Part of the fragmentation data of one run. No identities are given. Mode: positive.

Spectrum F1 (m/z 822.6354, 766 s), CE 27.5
|#|m/z|norm. int.|
|---:|---:|---:|
|1|86.097|19|
|2|91.951|5|
|3|146.982|40|
|4|184.074|100|
|5|185.078|3|
|6|617.554|7|
|7|639.535|20|
|8|763.522|4|

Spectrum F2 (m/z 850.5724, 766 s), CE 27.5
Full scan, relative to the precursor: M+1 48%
|#|m/z|norm. int.|
|---:|---:|---:|
|1|86.097|13|
|2|91.950|19|
|3|138.074|3|
|4|162.956|18|
|5|182.043|3|
|6|184.074|100|
|7|185.078|7|
|8|300.314|4|
|9|599.557|3|
|10|789.652|4|

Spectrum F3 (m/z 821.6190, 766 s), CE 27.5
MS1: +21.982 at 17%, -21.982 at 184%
|#|m/z|norm. int.|
|---:|---:|---:|
|1|86.097|7|
|2|91.950|7|
|3|125.000|3|
|4|146.982|3|
|5|184.074|100|
|6|185.077|11|
|7|242.142|2|

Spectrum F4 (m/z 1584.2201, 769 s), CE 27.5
|#|m/z|norm. int.|
|---:|---:|---:|
|1|146.982|32|
|2|184.074|100|
|3|198.090|6|
|4|290.883|5|
|5|387.686|7|
|6|598.557|14|
|7|599.558|7|
|8|605.550|8|
|9|606.563|7|
|10|624.573|10|
|11|627.535|30|
|12|722.549|10|
|13|751.525|22|
|14|752.525|9|
|15|810.607|19|
|16|811.612|12|
|17|1296.455|8|
|18|1318.789|7|

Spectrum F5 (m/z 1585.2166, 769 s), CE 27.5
|#|m/z|norm. int.|
|---:|---:|---:|
|1|146.982|62|
|2|184.074|100|
|3|185.076|5|
|4|198.089|9|
|5|377.754|5|
|6|579.536|12|
|7|598.559|8|
|8|601.528|7|
|9|605.555|22|
|10|606.559|7|
|11|627.535|60|
|12|628.532|9|
|13|725.517|11|
|14|751.528|30|
|15|752.535|9|
|16|784.589|15|
|17|810.602|34|
|18|811.608|13|

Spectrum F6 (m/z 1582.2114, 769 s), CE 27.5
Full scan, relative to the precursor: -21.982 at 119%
|#|m/z|norm. int.|
|---:|---:|---:|
|1|117.358|7|
|2|146.982|31|
|3|148.682|7|
|4|183.514|8|
|5|184.074|100|
|6|186.077|14|
|7|255.692|8|
|8|283.993|11|
|9|320.542|10|
|10|407.764|10|
|11|440.792|10|
|12|627.530|18|
|13|735.530|24|
|14|810.609|19|

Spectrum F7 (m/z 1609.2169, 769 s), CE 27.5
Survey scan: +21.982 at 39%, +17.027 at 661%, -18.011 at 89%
|#|m/z|norm. int.|
|---:|---:|---:|
|1|146.982|37|
|2|148.360|10|
|3|184.074|100|
|4|190.399|10|
|5|236.930|12|
|6|287.732|12|
|7|356.403|12|
|8|591.505|13|
|9|624.578|16|
|10|627.537|56|
|11|810.606|34|

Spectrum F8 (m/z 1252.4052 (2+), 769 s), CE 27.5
|#|m/z|norm. int.|
|---:|---:|---:|
|1|193.159|28|
|2|207.554|27|
|3|283.203|28|
|4|331.712|33|
|5|350.815|29|
|6|604.088|39|
|7|627.542|68|
|8|628.539|35|
|9|653.553|45|
|10|736.599|34|
|11|751.534|46|
|12|810.600|91|
|13|811.609|100|
|14|974.206|32|
|15|1432.751|35|
|16|1594.848|45|

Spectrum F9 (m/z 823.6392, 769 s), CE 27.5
|#|m/z|norm. int.|
|---:|---:|---:|
|1|86.097|6|
|2|91.950|10|
|3|142.190|3|
|4|146.982|16|
|5|147.069|4|
|6|184.074|100|
|7|185.078|13|
|8|191.858|3|
|9|241.241|3|
|10|382.210|4|
|11|640.539|6|

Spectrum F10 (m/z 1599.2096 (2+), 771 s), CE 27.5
|#|m/z|norm. int.|
|---:|---:|---:|
|1|467.254|3|
|2|605.552|23|
|3|606.556|11|
|4|627.534|78|
|5|628.538|43|
|6|751.527|68|
|7|752.531|42|
|8|802.635|2|
|9|810.601|100|
|10|811.604|70|
|11|812.602|3|
|12|1599.227|5|

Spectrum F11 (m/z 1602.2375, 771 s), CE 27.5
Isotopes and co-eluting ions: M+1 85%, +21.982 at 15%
|#|m/z|norm. int.|
|---:|---:|---:|
|1|125.000|3|
|2|146.982|2|
|3|184.074|100|
|4|185.077|3|
|5|198.090|2|
|6|788.618|2|
|7|814.631|2|

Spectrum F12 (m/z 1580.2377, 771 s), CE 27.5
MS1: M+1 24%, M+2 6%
|#|m/z|norm. int.|
|---:|---:|---:|
|1|125.000|4|
|2|184.074|100|
|3|185.077|21|
|4|186.078|9|
|5|789.619|2|
|6|790.626|3|

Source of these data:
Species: Mus musculus
Acquired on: Thermo Q Exactive Orbitrap
Sample: treatment: dimethyl fumarate; medium: linoleic acid-enriched diet; material: blood plasma; sample source: Plasma; chromatography: Reversed phase; Thermo Acclaim C30 (150 x 2.1mm,3um); diet: LA
Title: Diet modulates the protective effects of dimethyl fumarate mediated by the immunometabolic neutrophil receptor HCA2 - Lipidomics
